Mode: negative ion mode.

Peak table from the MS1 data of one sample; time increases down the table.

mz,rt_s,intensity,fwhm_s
137.014,873,1.8e1,12
176.863,873,1.4e1,9
823.492,873,1.1e1,5
777.489,873,4.5e1,9
112.987,874,1.9e1,6
680.423,874,1.2e1,5
637.140,874,9.2e0,4
197.863,874,8.1e0,6
200.864,875,3.9e1,6
137.012,875,2.0e1,7
123.905,875,1.1e1,5
656.451,875,1.7e1,5
113.928,876,2.6e1,6
216.860,876,2.2e1,4
144.925,876,5.3e1,4
805.642,876,1.0e1,5
839.493,877,1.7e1,5
146.928,877,1.2e1,4
270.872,877,8.1e0,4
655.428,878,3.8e1,5
127.932,878,1.3e1,9
447.255,878,5.0e1,21
821.465,878,3.3e1,7
465.345,878,2.6e1,5
679.403,878,1.3e1,7
823.507,879,2.2e1,3
656.420,879,1.7e1,3
102.937,879,2.1e1,7
683.493,880,1.8e1,5
821.482,880,3.8e1,7
409.252,881,3.2e1,4
113.931,881,1.5e1,4
486.295,881,1.0e1,4
198.869,881,8.8e0,5
216.858,882,2.8e1,5
679.420,882,1.8e1,3
697.482,883,2.9e1,6
184.867,883,1.1e1,6
101.933,883,3.3e1,7
477.210,883,8.1e0,5
